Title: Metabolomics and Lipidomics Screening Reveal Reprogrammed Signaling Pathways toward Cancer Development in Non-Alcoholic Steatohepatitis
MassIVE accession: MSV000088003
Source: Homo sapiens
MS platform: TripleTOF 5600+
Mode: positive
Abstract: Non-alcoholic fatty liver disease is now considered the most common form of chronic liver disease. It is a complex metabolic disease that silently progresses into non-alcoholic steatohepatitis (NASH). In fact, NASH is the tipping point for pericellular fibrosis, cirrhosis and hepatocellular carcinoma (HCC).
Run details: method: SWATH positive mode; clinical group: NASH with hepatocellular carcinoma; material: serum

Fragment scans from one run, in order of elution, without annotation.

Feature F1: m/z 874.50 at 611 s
strong (>30%): 869.4928 868.5044 860.3380
medium (5-30%): 870.4976 864.7464 863.5146 863.0862 861.3236 852.2683 851.2809

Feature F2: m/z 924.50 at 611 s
strong (>30%): 921.5251 921.2924 917.1147 915.3120 914.5421 906.4797 905.9531 905.5198 904.3753 901.3269

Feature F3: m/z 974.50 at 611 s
strong (>30%): 971.3826 970.3580 967.5782 965.4232 964.8507 964.5978 962.5695 960.3527 959.3695 940.5717

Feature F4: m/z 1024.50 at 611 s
strong (>30%): 1020.3839 1019.8021 1019.6246 1018.3717 1015.4092 1014.7393 1005.8276 1001.5519 1000.8683 998.8589

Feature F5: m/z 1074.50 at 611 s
strong (>30%): 1066.5492 1065.5972 1065.3311 1065.0623 1064.8341 1061.6003 1061.4475 1055.5619 1055.0768 1054.5756

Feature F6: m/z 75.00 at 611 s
strong (>30%): 59.0491
medium (5-30%): 72.0800 69.0419 61.0351 60.0809 60.0493 58.0634 53.0020
weak (<5%): 65.0353 53.0379

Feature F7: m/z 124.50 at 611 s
strong (>30%): 118.0850 58.0641
medium (5-30%): 121.0244 119.0851 79.0531 73.0637 70.0643 65.0379 59.0719 59.0484

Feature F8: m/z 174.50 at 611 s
strong (>30%): 130.0661
medium (5-30%): 162.1119 149.0215 131.0683 103.0557
weak (<5%): 170.0975 159.0862 157.0964 135.0445 77.0390

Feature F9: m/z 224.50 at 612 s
strong (>30%): 220.1820 218.2120 205.1596 165.0553 159.0648 149.0233 91.0545
medium (5-30%): 217.1097 93.0711 73.0647

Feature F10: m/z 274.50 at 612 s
strong (>30%): 149.0241
medium (5-30%): 271.1442 255.1153 241.0984 227.1212 226.0739 211.1229 205.0875 150.0282 85.0292

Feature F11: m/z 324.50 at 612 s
strong (>30%): 301.1193 283.1075 255.1110 241.0966
medium (5-30%): 302.1230 284.1115 242.0994 229.0972 226.0729 213.1014

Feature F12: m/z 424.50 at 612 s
strong (>30%): 299.1400
medium (5-30%): 414.2605 412.2733 409.1982 409.0569 393.0797 384.0786 359.1246 300.1411 133.0871

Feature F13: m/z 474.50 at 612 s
strong (>30%): 471.2663 464.1880 463.1730 446.1166 445.1229 430.2931 429.0948 422.0356 341.0174 221.0854

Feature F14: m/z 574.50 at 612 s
strong (>30%): 569.2939 568.2839 567.2645 565.2444 564.3649 563.2404 555.0438 554.2643 396.0414 133.0878

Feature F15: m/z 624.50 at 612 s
strong (>30%): 613.3243 612.3498 612.1794 611.3383 611.1776 610.1807 609.3264 593.3320 468.2512 355.0698

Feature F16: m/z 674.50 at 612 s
strong (>30%): 664.3183 659.3694 642.3480 466.3136 430.2939 355.1279
medium (5-30%): 431.2920 412.2852 356.1300 323.0992

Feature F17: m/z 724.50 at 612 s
strong (>30%): 715.2914 701.3687 371.0993
medium (5-30%): 716.3004 708.4336 707.3073 703.2504 691.4190 373.1067 372.1073

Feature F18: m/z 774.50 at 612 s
strong (>30%): 770.2175 769.5074 768.4974 760.3755 760.2302 759.3609 759.2272 758.2154 752.4622 751.4725

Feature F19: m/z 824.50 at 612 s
strong (>30%): 818.4800 817.4686 813.5140 812.5208 806.4222 795.4975
medium (5-30%): 820.4630 819.4669 803.4310 803.3692

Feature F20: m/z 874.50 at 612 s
strong (>30%): 869.5040 868.5145
medium (5-30%): 871.5255 871.0481 870.5195 862.4803 861.5192 861.3299 856.5199 852.0497

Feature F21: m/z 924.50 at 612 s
strong (>30%): 919.4473 917.3491 912.3856 911.5479 909.5532 907.2957 906.3984 904.5510 903.4730 902.3145

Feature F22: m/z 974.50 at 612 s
strong (>30%): 969.0974 965.5560 965.0772 964.5934 964.3397 962.7887 959.5168 958.9782 958.3334 953.5505

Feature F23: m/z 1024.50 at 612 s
strong (>30%): 1021.5249 1021.2322 1020.6396 1020.1528 1019.8942 1017.5222 1011.4240 1009.4152 1006.5648 1001.8994

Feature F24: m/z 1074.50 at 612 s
strong (>30%): 1069.5679 1065.3195 1065.0715 1064.8257 1064.5863 1064.3253 1055.3275 1055.0840 1054.8397 1047.1615

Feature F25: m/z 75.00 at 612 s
strong (>30%): 59.0508
medium (5-30%): 72.0820 69.0439 61.0388 60.9864 60.0819 60.0470 58.0621 53.0032
weak (<5%): 53.0376

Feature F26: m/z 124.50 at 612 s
strong (>30%): 118.0860 58.0641
medium (5-30%): 121.0295 119.0867 73.0642 72.0806 70.0630 65.0372 59.0710 59.0492

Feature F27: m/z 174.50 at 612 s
strong (>30%): 130.0656
medium (5-30%): 162.1129 149.0236 135.0454 131.0686 103.0532
weak (<5%): 163.1205 159.0759 118.0651 84.9603

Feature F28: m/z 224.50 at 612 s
strong (>30%): 220.1830 205.1609 165.0552 159.0670 149.0231 73.0645
medium (5-30%): 217.1090 207.1639 129.0713 93.0709

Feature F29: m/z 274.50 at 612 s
strong (>30%): 149.0236
medium (5-30%): 271.1447 255.1133 241.0983 226.0732 225.1035 205.0856 198.0811 150.0265 85.0271

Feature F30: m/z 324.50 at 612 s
strong (>30%): 302.1218 301.1193 283.1080 255.1131 241.0973 226.0737
medium (5-30%): 284.1121 242.0997 229.0971 213.1008

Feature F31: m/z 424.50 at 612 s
strong (>30%): 393.0819 384.0784 299.1420
medium (5-30%): 412.2841 406.7656 321.1206 312.0545 149.0311 138.0539 133.0833

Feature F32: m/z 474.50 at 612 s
strong (>30%): 464.1903 453.1765 446.1229 445.1163 429.0905 424.1504 422.0312 341.0181 337.0909
medium (5-30%): 147.0661

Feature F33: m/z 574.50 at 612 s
strong (>30%): 569.2903 567.2723 565.2797 563.2573 560.3309 559.4561 555.0536 396.0414 324.0602 133.0843

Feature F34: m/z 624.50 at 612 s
strong (>30%): 613.1868 612.1868 611.3457 611.1913 610.1777 608.3467 593.3323 355.0721
medium (5-30%): 612.3499 356.0704

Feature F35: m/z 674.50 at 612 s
strong (>30%): 664.3333 659.3854 655.3168 642.3510 466.3210 430.2998 412.2845 355.1281
medium (5-30%): 657.3439 431.3002

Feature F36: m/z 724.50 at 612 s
strong (>30%): 718.2681 715.2927 708.4308 371.1019
medium (5-30%): 716.3279 713.3930 709.4491 707.4352 701.3668 372.1054

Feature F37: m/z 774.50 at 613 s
strong (>30%): 768.4975 759.3832 759.2333 758.2354 753.2755 752.4599 751.4580
medium (5-30%): 769.4943 769.3445 760.2156

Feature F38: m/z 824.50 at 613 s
strong (>30%): 817.4656 813.5109 812.5061 805.2934 795.4946
medium (5-30%): 819.4213 818.4738 802.2411 801.7270 796.4902

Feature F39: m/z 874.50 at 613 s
strong (>30%): 870.5023 869.5073 868.4923
medium (5-30%): 864.2819 861.4931 860.7409 860.4808 860.3232 857.5452 856.5495

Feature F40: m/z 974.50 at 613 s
strong (>30%): 971.3889 969.4355 962.3754 960.5808 957.4977 956.5268 956.1089 954.4324 951.0806 950.5798

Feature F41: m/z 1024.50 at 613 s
strong (>30%): 1020.8671 1019.8753 1019.3800 1016.2845 1012.8290 1011.9570 1009.8276 1003.3859 1002.0641 1001.6268

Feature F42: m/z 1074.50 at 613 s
strong (>30%): 1070.8918 1070.5603 1069.3364 1064.8398 1064.3260 1063.5890 1061.8547 1055.6011 1055.0762 1054.8429

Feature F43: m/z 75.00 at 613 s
strong (>30%): 59.0530
medium (5-30%): 72.0461 69.0453 67.0546 61.0356 60.0800 60.0496 58.0339 53.0013
weak (<5%): 53.0363

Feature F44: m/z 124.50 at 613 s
strong (>30%): 118.0865 59.0731 58.0659
medium (5-30%): 121.0297 91.0547 77.0388 70.0657 65.0391 59.0518 55.0538

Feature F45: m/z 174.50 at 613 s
strong (>30%): 130.0652
medium (5-30%): 162.1127 149.0229 135.0453 131.0691 103.0554
weak (<5%): 157.0966 128.0543 117.0572 77.0378

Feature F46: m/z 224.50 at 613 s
strong (>30%): 220.1812 205.1568 165.0539 149.0232
medium (5-30%): 207.1626 177.0572 159.0654 121.0641 91.0551 73.0652

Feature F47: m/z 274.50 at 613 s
strong (>30%): 149.0230
medium (5-30%): 271.1478 255.1123 241.0974 227.1220 226.0734 225.1030 205.0871 150.0264 85.0267

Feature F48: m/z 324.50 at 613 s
strong (>30%): 301.1194 283.1095 255.1151 241.0983 226.0748
medium (5-30%): 302.1227 284.1128 242.1021 229.0990 213.1026

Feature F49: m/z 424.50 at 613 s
strong (>30%): 299.1361 133.0856
medium (5-30%): 409.1803 398.2480 384.0727 321.1207 318.0616 300.1416 295.1030 89.0597

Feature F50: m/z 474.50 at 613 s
strong (>30%): 459.1751 453.1636 446.1200 445.1219 429.0897 424.1514 422.0374 341.0197
medium (5-30%): 466.3099 460.1700

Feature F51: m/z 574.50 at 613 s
strong (>30%): 568.2830 567.2470 565.2491 563.2568 555.0504 554.2505 551.3035 396.0428 324.0603 133.0856

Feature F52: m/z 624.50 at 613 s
strong (>30%): 613.3228 612.3491 612.1818 611.3309 611.1847 610.1854 608.3479 593.3350 355.0677
medium (5-30%): 221.0837

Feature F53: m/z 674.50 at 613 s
strong (>30%): 665.3257 664.3308 659.3745 655.3239 642.3483 466.3173 430.2978 412.2878 355.1290
medium (5-30%): 643.3638

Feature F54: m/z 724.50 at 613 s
strong (>30%): 715.2982 708.4363 701.3698 371.0995
medium (5-30%): 718.2543 716.2864 709.2325 702.2781 539.2545 372.1049

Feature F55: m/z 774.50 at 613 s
strong (>30%): 769.4810 768.4768 761.3790 760.2162 759.3905 758.4020 758.2299 753.4528 752.4684 751.4608

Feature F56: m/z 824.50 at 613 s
strong (>30%): 819.4370 817.4680 813.5134 812.5115 803.4055 802.2620 796.5010 795.4913
medium (5-30%): 818.4814 804.4006

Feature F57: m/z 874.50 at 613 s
strong (>30%): 869.5038 868.5074 856.5624
medium (5-30%): 870.5136 862.5128 861.4913 860.3291 857.7426 853.3809 852.7812

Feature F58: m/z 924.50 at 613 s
strong (>30%): 914.4969 912.3015 908.8103 905.3489 904.7569 904.0739 903.5250 903.3167 902.7055 902.3068

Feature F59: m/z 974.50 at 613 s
strong (>30%): 972.5475 972.3483 971.5203 971.4013 970.2589 964.3514 963.5441 960.5353 955.9183 955.7437

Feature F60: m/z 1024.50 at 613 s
strong (>30%): 1022.2247 1019.6177 1019.2695 1017.2850 1014.3744 1012.3512 1010.5268 1009.4165 1004.8752 1000.4068

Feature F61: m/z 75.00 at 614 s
strong (>30%): 59.0509
medium (5-30%): 73.0652 72.0797 72.0443 70.0657 69.0456 61.0346 60.0818 60.0453 53.0024

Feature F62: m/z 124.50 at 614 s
strong (>30%): 118.0868 58.0655
medium (5-30%): 119.0880 77.0390 73.0644 72.0813 70.0667 65.0400 59.0733 59.0505

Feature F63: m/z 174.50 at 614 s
strong (>30%): 130.0638
medium (5-30%): 163.0378 162.1116 149.0245 135.0435 131.0672 103.0521 77.0386
weak (<5%): 93.0647 70.0642

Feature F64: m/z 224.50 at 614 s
strong (>30%): 220.1826 218.2046 207.1634 206.1593 205.1578 165.0576 159.0642 149.0221
medium (5-30%): 217.1080 73.0654

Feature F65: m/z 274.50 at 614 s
strong (>30%): 149.0223
medium (5-30%): 262.2377 255.1108 241.0940 239.1178 227.1224 226.0759 205.0833 150.0249 85.0257

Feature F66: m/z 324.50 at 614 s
strong (>30%): 301.1209 283.1106 255.1163 241.0990 226.0743
medium (5-30%): 302.1228 284.1134 242.1029 229.0992 213.1042

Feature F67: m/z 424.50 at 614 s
strong (>30%): 412.2825 409.1903 407.1753 398.2529 384.0817 312.0529 301.1167 299.1373 133.0863 89.0603

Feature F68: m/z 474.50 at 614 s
strong (>30%): 471.2510 464.1884 446.1194 445.1173 429.0817 422.0366 341.0164 337.0902 292.0210 201.1100

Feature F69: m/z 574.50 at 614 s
strong (>30%): 565.2588 564.3724 563.2491 562.3759 555.2421 555.0560 554.2667 553.2953 396.0435 133.0876

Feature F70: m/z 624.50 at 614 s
strong (>30%): 612.1876 611.3478 611.1801 610.1863 608.3508 355.0717
medium (5-30%): 613.3890 612.3563 593.3405 221.0847

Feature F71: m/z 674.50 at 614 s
strong (>30%): 669.3083 664.3307 659.3672 642.3510 466.3155 431.2946 430.2909 412.2805 355.1239
medium (5-30%): 323.1019

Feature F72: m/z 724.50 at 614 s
strong (>30%): 716.3094 715.2966 713.3727 708.4426 701.3638 371.0985
medium (5-30%): 708.2957 707.4422 705.2284 691.4093

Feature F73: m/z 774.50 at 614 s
strong (>30%): 769.4796 768.4867 762.4163 761.3906 759.2142 758.2233 757.3978 752.4540 751.4688 735.4453

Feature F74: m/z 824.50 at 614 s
strong (>30%): 818.4802 817.4957 812.5174 803.4111 802.2534 795.4996
medium (5-30%): 822.4899 813.5222 805.4211 803.2410

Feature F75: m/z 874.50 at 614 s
strong (>30%): 870.5064 869.4998 868.5007 860.3488 856.5490 852.5112
medium (5-30%): 871.5230 871.3138 861.5045 853.5248

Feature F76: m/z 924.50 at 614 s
strong (>30%): 922.3570 908.7286 908.5278 905.5439 905.3629 905.1652 904.3250 902.6933 902.2905 901.9438

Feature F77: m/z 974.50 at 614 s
strong (>30%): 968.8779 967.1029 965.5324 964.5652 964.3328 964.1127 963.9235 956.3162 956.1237 948.8196

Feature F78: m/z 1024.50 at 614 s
strong (>30%): 1022.3659 1021.6641 1021.4858 1019.4157 1014.4901 1013.5564 1008.3297 1003.5679 1003.4862 1001.8110

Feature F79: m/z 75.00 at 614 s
strong (>30%): 59.0519
medium (5-30%): 69.0463 67.0532 61.0388 60.0817 60.0507 58.0663 53.0387 53.0032
weak (<5%): 70.0642

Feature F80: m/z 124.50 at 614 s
strong (>30%): 118.0855 58.0643
medium (5-30%): 121.0270 119.0866 77.0378 73.0645 70.0641 65.0378 59.0715 59.0486

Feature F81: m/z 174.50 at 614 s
strong (>30%): 130.0638
medium (5-30%): 171.1022 162.1112 149.0230 135.0428 131.0663 103.0510 77.0375
weak (<5%): 145.0699 70.0637

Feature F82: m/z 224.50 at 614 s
strong (>30%): 220.1868 219.1786 205.1584 165.0561 159.0682 149.0234 93.0703 73.0649
medium (5-30%): 221.1895 177.0582

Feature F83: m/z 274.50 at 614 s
strong (>30%): 149.0230
medium (5-30%): 271.1484 262.2379 255.1106 241.0970 227.1236 226.0779 205.0825 150.0254 85.0280

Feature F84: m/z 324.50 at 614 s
strong (>30%): 301.1192 283.1095 255.1122 241.0968 226.0722
medium (5-30%): 302.1197 285.1071 284.1101 242.1002 229.0966

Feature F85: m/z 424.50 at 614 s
strong (>30%): 299.1393 133.0826
medium (5-30%): 415.0949 412.2842 406.0646 398.2507 385.1434 384.0732 312.0480 149.0268

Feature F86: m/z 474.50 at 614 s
strong (>30%): 460.1752 447.1160 445.1205 430.2972 429.0897 424.1547 422.0369 341.0215 221.0838 207.0327

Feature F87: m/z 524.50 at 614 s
strong (>30%): 519.1381 516.2985 480.2778 462.2664 282.0504 281.0520
medium (5-30%): 509.2422 508.2104 503.1092 463.2745

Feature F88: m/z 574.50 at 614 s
strong (>30%): 569.2925 560.3956 559.4697 558.3110 555.0498 554.2634 553.2629 551.2287 396.0464 133.0850

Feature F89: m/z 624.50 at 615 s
strong (>30%): 613.3168 612.1873 611.3391 611.1888 610.1746 608.3500 355.0682
medium (5-30%): 609.2982 604.3306 221.0832

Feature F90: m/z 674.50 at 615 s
strong (>30%): 669.3008 667.2559 664.3258 659.3718 657.3314 642.3419 466.3140 430.2929 412.2830 355.1240

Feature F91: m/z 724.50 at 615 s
strong (>30%): 716.3017 715.2923 713.3945 708.4391 707.4330 702.3663 701.3619 372.1000 371.0964 355.1219

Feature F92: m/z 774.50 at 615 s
strong (>30%): 769.4880 768.4922 763.4532 761.3998 759.3708 759.2368 757.4127 752.4669 751.4667 735.4385

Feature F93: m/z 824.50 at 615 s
strong (>30%): 818.4764 817.4716 813.5219 812.5148 802.2424 795.4886
medium (5-30%): 821.4597 817.3688 807.4556 804.3984

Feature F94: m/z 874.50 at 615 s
strong (>30%): 869.5124 868.5101 853.5135 852.5151
medium (5-30%): 863.4631 862.4689 861.5099 860.3255 859.2631 854.5091

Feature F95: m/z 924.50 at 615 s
strong (>30%): 918.5267 916.5439 912.3116 910.9144 907.5262 905.5485 904.8163 903.9786 902.4904 902.3253

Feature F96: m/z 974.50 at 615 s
strong (>30%): 970.3504 964.5230 964.3248 964.1116 963.9215 963.5060 956.3231 956.1243 955.9301 951.3455

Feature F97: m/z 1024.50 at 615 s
strong (>30%): 1021.4702 1019.8672 1019.6194 1017.5168 1014.3064 1013.3253 1011.5278 1007.3074 1003.6020 1003.3978

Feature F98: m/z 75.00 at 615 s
strong (>30%): 59.0485
medium (5-30%): 72.0807 70.0635 69.0431 65.0337 61.0365 60.0780 60.0447 58.8678 53.0010

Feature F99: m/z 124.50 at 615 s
strong (>30%): 118.0859 58.0637
medium (5-30%): 121.0320 119.0892 77.0369 73.0638 72.0804 65.0370 59.0720 59.0492

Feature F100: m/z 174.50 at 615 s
strong (>30%): 130.0659
medium (5-30%): 170.1014 163.0368 162.1128 149.0240 135.0455 131.0684 117.0601 103.0556 77.0381

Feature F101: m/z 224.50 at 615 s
strong (>30%): 220.1767 205.1580 159.0627 149.0206 93.0683 91.0536
medium (5-30%): 222.1137 219.1747 165.0515 73.0635

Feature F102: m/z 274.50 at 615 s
strong (>30%): 149.0233
medium (5-30%): 255.1115 241.0985 227.1221 205.0871 150.0258
weak (<5%): 226.0745 197.0883 121.0290 85.0282

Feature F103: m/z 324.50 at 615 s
strong (>30%): 302.1230 301.1208 283.1091 255.1133 241.0979
medium (5-30%): 303.1199 284.1137 240.0862 229.0968 226.0738

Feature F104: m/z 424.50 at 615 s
strong (>30%): 403.1879 384.0801 299.1428 149.0321 133.0873
medium (5-30%): 419.1631 415.2608 409.1869 406.0594 185.1201

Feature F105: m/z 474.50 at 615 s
strong (>30%): 462.2682 460.1762 446.1127 445.1212 429.0881 424.1501 422.0313 341.0191 221.0831 207.0328

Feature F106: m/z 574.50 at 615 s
strong (>30%): 570.3110 569.3054 567.2886 555.2584 555.0493 554.2388 553.2331 551.2397 396.0401 221.0799

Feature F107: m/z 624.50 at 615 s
strong (>30%): 612.1810 611.3329 611.1774 610.1837 608.3528 355.0675
medium (5-30%): 613.3336 612.3378 609.3323 133.0855

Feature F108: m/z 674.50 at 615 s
strong (>30%): 667.2737 666.2668 664.3273 659.3687 657.2990 655.3090 642.3430 466.3130 430.2915 355.1247

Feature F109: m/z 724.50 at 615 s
strong (>30%): 715.2962 713.3637 708.4375 707.4335 705.2243 703.3639 701.3715 691.4047 371.1010
medium (5-30%): 719.2857

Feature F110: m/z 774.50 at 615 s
strong (>30%): 769.5014 768.4865 761.3750 761.2163 759.3511 758.2153 757.4114 753.4584 752.4623 751.4551

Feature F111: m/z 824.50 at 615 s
strong (>30%): 818.4755 817.4723 813.5216 812.5138 804.0098 803.4062 802.2473
medium (5-30%): 816.4691 810.4950 802.3976

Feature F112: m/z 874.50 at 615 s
strong (>30%): 868.5110 853.5100 852.5107
medium (5-30%): 869.5071 860.3246 857.3580 856.5361 855.5216 854.5084 854.3131

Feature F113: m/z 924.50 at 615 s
strong (>30%): 921.4975 915.3873 913.3514 912.3253 909.3005 908.5342 907.5505 905.4669 904.3702 902.3204

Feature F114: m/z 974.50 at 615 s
strong (>30%): 971.9339 964.9521 964.5323 964.3220 964.1110 963.9206 956.5123 956.3271 956.1210 955.5555

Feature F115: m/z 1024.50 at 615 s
strong (>30%): 1019.8807 1014.2996 1013.8844 1012.5089 1007.5203 1004.5923 1003.4684 1003.1199 1002.3339 999.8927

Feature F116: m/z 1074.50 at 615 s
strong (>30%): 1066.2823 1065.3557 1059.0599 1057.0912 1055.8334 1055.6003 1055.3304 1055.0690 1054.0607 1051.6390

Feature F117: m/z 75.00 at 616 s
strong (>30%): 61.0386 59.0514
medium (5-30%): 70.0663 69.0451 60.0810 60.0495 53.0400 53.0013
weak (<5%): 72.0814 55.0551

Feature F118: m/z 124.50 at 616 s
strong (>30%): 118.0843 58.0642
medium (5-30%): 119.0878 117.0594 73.0633 72.0806 70.0631 65.0361 59.0720 59.0486
